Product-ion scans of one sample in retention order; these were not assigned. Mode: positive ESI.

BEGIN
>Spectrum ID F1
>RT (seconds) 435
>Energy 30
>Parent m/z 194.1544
m/e                relative abundance
194.1542           999
135.0443           20
129.0732           9
104.0710           19
98.0602            14
END

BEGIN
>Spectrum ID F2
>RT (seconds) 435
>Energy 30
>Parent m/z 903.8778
m/e                relative abundance
529.9216           617
219.1974           999
195.0336           644
167.1696           551
END

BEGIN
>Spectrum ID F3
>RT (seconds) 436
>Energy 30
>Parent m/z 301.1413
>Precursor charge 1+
m/e                relative abundance
301.1427           999
106.0657           6
END

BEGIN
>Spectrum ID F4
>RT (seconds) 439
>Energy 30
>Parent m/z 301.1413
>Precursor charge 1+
m/e                relative abundance
301.1426           999
106.0650           7
END

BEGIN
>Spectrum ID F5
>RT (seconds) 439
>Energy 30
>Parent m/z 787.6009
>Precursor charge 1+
m/e                relative abundance
787.6008           999
214.8478           13
196.9122           6
196.8902           12
184.0738           15
END

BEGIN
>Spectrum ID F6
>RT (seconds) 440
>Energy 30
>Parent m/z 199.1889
m/e                relative abundance
199.1890           999
100.0760           7
74.0965            13
END

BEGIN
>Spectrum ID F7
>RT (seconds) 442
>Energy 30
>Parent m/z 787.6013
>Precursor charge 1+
m/e                relative abundance
787.6007           999
196.9125           6
196.8891           10
184.0736           6
END

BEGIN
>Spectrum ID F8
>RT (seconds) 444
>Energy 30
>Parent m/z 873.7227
m/e                relative abundance
711.6700           73
693.6596           189
595.2821           752
594.2781           999
593.2736           438
535.2611           431
534.2583           531
533.2548           207
461.2266           89
460.2224           85
END

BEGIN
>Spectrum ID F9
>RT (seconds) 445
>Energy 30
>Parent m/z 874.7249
m/e                relative abundance
694.6633           123
596.2852           599
595.2814           999
594.2778           620
593.2736           169
536.2642           259
535.2614           448
534.2585           290
533.2551           80
461.2261           80
END

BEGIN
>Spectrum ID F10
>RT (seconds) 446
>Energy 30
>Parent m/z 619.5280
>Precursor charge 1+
m/e                relative abundance
619.5279           999
154.8740           10
END

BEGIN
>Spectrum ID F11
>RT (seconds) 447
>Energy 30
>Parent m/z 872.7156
m/e                relative abundance
594.2795           999
593.2748           848
592.2686           169
534.2585           490
533.2553           323
520.2433           24
462.2373           24
461.2314           36
460.2223           69
459.2185           43
END

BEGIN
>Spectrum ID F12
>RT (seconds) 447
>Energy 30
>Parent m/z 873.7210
m/e                relative abundance
595.2822           787
594.2784           999
593.2740           408
592.2691           57
535.2614           403
534.2584           498
533.2552           182
462.2352           47
461.2267           86
460.2221           87
END

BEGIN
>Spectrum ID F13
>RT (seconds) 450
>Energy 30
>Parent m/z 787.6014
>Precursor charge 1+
m/e                relative abundance
787.6006           999
196.8896           11
184.0735           16
81.0700            9
END

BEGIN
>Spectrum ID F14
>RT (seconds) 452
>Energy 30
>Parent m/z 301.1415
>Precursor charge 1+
m/e                relative abundance
301.1425           999
106.0655           13
END

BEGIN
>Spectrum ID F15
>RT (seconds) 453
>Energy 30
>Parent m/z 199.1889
m/e                relative abundance
199.1889           999
100.0758           8
83.0854            7
74.0966            17
END

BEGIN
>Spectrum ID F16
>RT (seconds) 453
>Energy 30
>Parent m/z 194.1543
m/e                relative abundance
194.1541           999
135.0442           27
129.0730           14
104.0708           38
98.0600            14
END

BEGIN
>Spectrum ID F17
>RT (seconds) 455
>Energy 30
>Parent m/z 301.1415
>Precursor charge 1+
m/e                relative abundance
301.1423           999
106.0651           11
END

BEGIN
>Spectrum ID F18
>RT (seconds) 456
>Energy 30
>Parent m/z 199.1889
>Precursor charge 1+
m/e                relative abundance
199.1889           999
100.0757           8
74.0965            16
END

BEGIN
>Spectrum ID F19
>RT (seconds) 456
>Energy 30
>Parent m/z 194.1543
m/e                relative abundance
194.1542           999
135.0442           32
129.0734           15
104.0708           28
98.0601            10
END

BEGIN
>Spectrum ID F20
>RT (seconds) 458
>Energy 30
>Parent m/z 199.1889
m/e                relative abundance
199.1890           999
100.0757           9
74.0967            15
END

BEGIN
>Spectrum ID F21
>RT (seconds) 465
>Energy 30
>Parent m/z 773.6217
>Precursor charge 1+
m/e                relative abundance
773.6216           999
304.2189           6
184.0738           21
85.9604            14
85.9539            33
END

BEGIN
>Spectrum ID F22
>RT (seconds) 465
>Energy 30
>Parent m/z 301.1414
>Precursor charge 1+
m/e                relative abundance
301.1430           999
106.0651           9
END

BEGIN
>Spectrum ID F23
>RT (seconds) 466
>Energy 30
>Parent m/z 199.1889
m/e                relative abundance
199.1889           999
100.0760           6
74.0967            14
END

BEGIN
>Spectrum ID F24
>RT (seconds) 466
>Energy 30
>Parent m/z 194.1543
m/e                relative abundance
194.1542           999
135.0443           31
129.0731           15
104.0707           35
98.0600            14
END

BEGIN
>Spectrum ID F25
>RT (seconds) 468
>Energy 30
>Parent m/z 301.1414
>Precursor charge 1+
m/e                relative abundance
301.1422           999
END

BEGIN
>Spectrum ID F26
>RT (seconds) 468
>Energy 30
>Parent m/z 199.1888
m/e                relative abundance
199.1889           999
100.0756           7
74.0964            14
END

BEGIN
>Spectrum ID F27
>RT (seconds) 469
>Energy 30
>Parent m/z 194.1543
m/e                relative abundance
194.1542           999
135.0442           27
129.0730           15
104.0708           38
98.0604            12
END

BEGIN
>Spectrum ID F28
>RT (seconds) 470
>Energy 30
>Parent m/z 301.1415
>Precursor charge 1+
m/e                relative abundance
301.1424           999
106.0648           5
END

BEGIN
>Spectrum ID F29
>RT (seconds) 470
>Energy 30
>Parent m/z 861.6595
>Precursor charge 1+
m/e                relative abundance
861.6586           999
465.2830           33
END

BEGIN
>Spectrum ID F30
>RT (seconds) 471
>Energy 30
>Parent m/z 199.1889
m/e                relative abundance
199.1890           999
100.0759           8
74.0967            16
END

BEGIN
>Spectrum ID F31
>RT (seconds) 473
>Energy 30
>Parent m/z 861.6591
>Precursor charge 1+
m/e                relative abundance
861.6585           999
465.2828           47
END

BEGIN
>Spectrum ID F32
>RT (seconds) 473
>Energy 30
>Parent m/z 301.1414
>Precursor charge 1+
m/e                relative abundance
301.1435           999
283.1360           6
212.6241           32
212.5982           20
106.0654           20
END

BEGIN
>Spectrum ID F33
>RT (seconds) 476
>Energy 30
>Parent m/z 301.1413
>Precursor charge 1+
m/e                relative abundance
301.1425           999
106.0653           6
END

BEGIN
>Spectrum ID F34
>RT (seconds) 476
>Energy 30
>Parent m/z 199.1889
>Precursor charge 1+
m/e                relative abundance
199.1889           999
100.0757           7
74.0966            16
END

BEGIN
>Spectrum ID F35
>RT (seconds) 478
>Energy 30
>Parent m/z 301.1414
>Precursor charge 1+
m/e                relative abundance
301.1422           999
216.7998           8
END

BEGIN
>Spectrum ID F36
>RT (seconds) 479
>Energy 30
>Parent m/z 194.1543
m/e                relative abundance
194.1542           999
135.0438           28
129.0734           15
104.0708           33
98.0601            11
END

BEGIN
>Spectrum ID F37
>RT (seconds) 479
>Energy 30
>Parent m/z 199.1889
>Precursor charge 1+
m/e                relative abundance
199.1889           999
74.0966            14
END

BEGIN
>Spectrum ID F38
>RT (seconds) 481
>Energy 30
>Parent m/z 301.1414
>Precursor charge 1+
m/e                relative abundance
301.1423           999
END

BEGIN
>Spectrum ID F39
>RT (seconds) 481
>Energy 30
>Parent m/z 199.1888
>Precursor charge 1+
m/e                relative abundance
199.1889           999
100.0758           7
74.0965            15
END

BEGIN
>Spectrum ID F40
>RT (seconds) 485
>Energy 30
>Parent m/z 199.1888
m/e                relative abundance
199.1889           999
100.0757           7
74.0965            18
END

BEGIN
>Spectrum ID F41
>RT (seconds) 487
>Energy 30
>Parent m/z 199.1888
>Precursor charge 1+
m/e                relative abundance
199.1889           999
100.0757           7
74.0965            17
END

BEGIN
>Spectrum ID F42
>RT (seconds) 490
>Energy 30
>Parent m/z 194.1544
m/e                relative abundance
194.1542           999
135.0441           29
129.0730           12
104.0709           32
98.0603            14
END

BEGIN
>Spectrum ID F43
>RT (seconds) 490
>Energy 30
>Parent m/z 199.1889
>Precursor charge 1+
m/e                relative abundance
199.1889           999
100.0756           7
80.9479            7
74.0968            12
END

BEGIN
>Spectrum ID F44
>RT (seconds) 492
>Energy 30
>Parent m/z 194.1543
m/e                relative abundance
194.1542           999
135.0442           29
129.0733           15
104.0708           36
98.0600            12
END

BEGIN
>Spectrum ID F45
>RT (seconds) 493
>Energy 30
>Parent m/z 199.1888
m/e                relative abundance
199.1889           999
74.0965            18
END

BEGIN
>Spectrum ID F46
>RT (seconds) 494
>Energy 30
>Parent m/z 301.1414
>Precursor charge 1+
m/e                relative abundance
301.1437           999
219.2054           7
107.0691           8
106.0654           10
95.0858            6
END

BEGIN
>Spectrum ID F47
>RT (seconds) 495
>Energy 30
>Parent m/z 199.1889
m/e                relative abundance
199.1889           999
74.0967            17
END

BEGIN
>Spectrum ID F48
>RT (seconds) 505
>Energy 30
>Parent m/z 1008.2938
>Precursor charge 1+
m/e                relative abundance
304.2159           999
82.7037            231
END

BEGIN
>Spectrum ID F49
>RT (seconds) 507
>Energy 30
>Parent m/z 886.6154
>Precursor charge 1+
m/e                relative abundance
886.6146           999
409.1680           6
282.0921           6
END

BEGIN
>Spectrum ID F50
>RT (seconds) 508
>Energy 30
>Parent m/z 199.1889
m/e                relative abundance
199.1890           999
100.0757           8
83.0858            7
74.0968            15
END

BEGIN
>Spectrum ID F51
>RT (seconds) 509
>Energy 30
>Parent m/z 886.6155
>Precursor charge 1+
m/e                relative abundance
886.6150           999
282.0942           7
221.6420           14
98.5164            14
98.5083            35
END

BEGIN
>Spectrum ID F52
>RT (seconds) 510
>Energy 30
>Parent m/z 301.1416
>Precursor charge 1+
m/e                relative abundance
301.1427           999
106.0651           12
END

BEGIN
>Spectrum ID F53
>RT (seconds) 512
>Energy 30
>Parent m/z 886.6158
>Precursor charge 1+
m/e                relative abundance
886.6150           999
221.6422           11
184.0740           10
98.5165            14
98.5085            34
END

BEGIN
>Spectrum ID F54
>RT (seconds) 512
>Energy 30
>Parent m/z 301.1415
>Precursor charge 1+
m/e                relative abundance
301.1424           999
106.0653           8
END

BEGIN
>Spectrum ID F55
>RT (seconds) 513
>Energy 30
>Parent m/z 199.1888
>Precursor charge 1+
m/e                relative abundance
199.1889           999
74.0964            15
END

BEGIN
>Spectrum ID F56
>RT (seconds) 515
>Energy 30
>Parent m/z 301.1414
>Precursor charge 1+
m/e                relative abundance
301.1427           999
106.0652           7
END

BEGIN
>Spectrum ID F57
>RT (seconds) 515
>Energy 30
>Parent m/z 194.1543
m/e                relative abundance
194.1542           999
135.0442           28
129.0732           18
104.0708           33
98.0602            11
END

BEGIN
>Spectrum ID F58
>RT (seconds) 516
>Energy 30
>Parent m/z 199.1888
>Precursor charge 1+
m/e                relative abundance
199.1889           999
74.0967            14
END

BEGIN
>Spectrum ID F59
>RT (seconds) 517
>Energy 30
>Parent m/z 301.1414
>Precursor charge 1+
m/e                relative abundance
301.1422           999
106.0649           5
END

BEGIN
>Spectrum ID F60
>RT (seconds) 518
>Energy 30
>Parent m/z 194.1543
m/e                relative abundance
194.1541           999
135.0443           29
129.0732           14
104.0708           32
98.0601            9
END

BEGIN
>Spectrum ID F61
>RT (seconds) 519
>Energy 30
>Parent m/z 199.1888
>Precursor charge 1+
m/e                relative abundance
199.1889           999
100.0759           8
74.0966            17
END

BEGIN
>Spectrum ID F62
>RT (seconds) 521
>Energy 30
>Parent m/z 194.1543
m/e                relative abundance
194.1542           999
135.0441           24
129.0733           16
104.0709           42
98.0603            14
END

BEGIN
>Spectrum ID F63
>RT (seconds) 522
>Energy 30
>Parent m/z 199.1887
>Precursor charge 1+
m/e                relative abundance
199.1889           999
74.0965            14
END

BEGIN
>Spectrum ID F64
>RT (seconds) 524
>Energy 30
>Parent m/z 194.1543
m/e                relative abundance
194.1541           999
135.0440           23
129.0731           15
104.0708           39
98.0603            13
END

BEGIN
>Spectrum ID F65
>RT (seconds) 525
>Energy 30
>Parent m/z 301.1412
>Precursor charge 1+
m/e                relative abundance
301.1438           999
218.0983           8
107.0687           9
106.0656           7
END

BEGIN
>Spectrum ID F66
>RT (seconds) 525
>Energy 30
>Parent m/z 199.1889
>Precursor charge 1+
m/e                relative abundance
199.1889           999
100.0759           7
74.0966            15
END

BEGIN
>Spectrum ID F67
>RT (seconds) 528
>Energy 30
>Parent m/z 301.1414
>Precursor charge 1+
m/e                relative abundance
301.1428           999
106.0655           15
END

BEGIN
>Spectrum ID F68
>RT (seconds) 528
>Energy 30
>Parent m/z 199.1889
m/e                relative abundance
199.1890           999
100.0758           8
80.9479            8
74.0965            13
END

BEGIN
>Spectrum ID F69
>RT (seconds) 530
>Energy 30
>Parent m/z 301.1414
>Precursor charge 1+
m/e                relative abundance
301.1421           999
218.0056           8
END

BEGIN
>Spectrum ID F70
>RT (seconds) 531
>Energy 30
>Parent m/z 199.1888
m/e                relative abundance
199.1890           999
100.0757           6
80.9480            9
74.0966            15
END

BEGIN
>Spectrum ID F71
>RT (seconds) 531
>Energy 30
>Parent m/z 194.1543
m/e                relative abundance
194.1542           999
135.0445           22
129.0729           9
104.0710           23
98.0601            14
END

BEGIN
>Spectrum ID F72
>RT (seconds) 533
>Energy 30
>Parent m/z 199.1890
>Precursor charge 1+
m/e                relative abundance
199.1890           999
100.0759           9
74.0965            16
END

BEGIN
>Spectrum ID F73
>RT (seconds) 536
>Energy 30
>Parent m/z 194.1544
m/e                relative abundance
194.1542           999
135.0444           28
129.0732           14
104.0709           25
98.0602            17
END

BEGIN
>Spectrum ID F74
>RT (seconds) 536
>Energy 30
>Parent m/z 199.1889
m/e                relative abundance
199.1889           999
100.0757           7
80.9481            7
74.0965            16
END

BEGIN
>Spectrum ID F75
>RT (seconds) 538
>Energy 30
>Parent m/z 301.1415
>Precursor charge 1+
m/e                relative abundance
301.1422           999
219.1928           8
END

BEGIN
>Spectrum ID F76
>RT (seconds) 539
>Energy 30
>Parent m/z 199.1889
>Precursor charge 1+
m/e                relative abundance
199.1889           999
80.9481            13
74.0966            16
END

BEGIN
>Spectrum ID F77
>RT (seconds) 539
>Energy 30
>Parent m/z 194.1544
m/e                relative abundance
194.1542           999
135.0443           27
129.0732           13
104.0709           26
98.0603            13
END

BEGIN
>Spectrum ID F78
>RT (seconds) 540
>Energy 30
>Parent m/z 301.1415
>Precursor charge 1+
m/e                relative abundance
301.1421           999
219.1982           7
END

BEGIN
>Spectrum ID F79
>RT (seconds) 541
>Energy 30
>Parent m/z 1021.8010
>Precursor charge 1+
m/e                relative abundance
1021.7997          999
1003.7899          6
771.6089           13
213.1962           22
213.1709           5
END

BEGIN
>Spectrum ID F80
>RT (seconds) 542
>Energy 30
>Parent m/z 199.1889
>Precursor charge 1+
m/e                relative abundance
199.1889           999
83.0855            6
80.9477            8
74.0966            15
END

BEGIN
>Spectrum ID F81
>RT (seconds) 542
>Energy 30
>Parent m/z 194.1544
m/e                relative abundance
194.1542           999
135.0442           21
129.0726           13
104.0707           24
98.0604            16
END

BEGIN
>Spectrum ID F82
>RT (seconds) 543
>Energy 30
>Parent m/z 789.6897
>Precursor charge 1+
m/e                relative abundance
789.6898           999
219.1984           7
197.4120           12
87.7394            34
END

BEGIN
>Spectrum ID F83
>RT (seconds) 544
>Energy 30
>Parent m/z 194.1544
m/e                relative abundance
194.1542           999
135.0443           23
129.0733           9
104.0708           26
98.0603            12
END

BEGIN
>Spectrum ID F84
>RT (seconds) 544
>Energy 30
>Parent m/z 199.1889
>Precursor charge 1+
m/e                relative abundance
199.1889           999
100.0758           6
74.0966            13
END

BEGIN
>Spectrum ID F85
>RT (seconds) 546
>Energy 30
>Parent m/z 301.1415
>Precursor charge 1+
m/e                relative abundance
301.1433           999
283.1371           7
149.1334           5
121.1009           6
109.1010           6
106.0653           18
END

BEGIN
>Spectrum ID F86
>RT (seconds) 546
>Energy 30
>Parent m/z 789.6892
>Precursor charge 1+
m/e                relative abundance
789.6896           999
197.4116           11
87.7462            14
87.7393            37
END

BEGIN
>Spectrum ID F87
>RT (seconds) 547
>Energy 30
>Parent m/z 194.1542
m/e                relative abundance
194.1542           999
135.0443           25
129.0731           20
104.0706           38
98.0601            11
END

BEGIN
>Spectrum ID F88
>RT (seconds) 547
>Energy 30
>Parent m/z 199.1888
m/e                relative abundance
199.1889           999
74.0965            16
END

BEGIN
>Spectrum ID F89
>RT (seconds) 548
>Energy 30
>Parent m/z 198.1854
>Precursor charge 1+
m/e                relative abundance
198.1855           999
83.0856            9
END

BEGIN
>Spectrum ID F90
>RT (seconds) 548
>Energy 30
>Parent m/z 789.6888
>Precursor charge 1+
m/e                relative abundance
789.6894           999
197.4120           11
87.7461            13
87.7393            33
END

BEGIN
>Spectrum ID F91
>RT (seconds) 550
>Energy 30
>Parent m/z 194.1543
m/e                relative abundance
194.1542           999
135.0441           28
129.0730           19
104.0708           37
98.0601            10
END

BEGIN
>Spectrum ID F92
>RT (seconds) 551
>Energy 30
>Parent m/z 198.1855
m/e                relative abundance
198.1856           999
97.1013            6
83.0856            8
END

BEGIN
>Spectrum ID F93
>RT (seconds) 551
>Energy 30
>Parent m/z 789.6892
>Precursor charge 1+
m/e                relative abundance
789.6893           999
197.4113           10
87.7461            16
87.7393            35
END

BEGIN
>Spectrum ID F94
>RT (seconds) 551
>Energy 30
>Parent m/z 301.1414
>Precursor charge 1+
m/e                relative abundance
301.1428           999
106.0655           6
END

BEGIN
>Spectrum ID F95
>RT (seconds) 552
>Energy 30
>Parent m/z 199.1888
m/e                relative abundance
199.1889           999
74.0966            18
END

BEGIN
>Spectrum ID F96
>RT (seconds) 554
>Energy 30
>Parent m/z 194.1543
m/e                relative abundance
194.1542           999
135.0443           26
129.0737           14
104.0709           30
98.0605            13
END

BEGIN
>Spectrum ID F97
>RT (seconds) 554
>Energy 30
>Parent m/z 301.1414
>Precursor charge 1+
m/e                relative abundance
301.1420           999
106.0651           5
END

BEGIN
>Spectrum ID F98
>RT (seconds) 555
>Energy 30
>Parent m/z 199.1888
m/e                relative abundance
199.1890           999
100.0755           7
80.9478            11
74.0966            15
END

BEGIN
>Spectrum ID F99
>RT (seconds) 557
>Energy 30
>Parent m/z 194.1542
m/e                relative abundance
194.1541           999
135.0441           24
129.0730           13
104.0708           32
98.0599            10
END

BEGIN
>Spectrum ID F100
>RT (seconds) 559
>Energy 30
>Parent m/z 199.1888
m/e                relative abundance
199.1888           999
74.0964            14
END

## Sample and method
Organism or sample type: Arabidopsis thaliana
Acquired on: Thermo Q Exactive HF hybrid Orbitrap
Sample: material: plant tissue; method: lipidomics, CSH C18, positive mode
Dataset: Arabidopsis Nit1 knockout metabolomics
Accession: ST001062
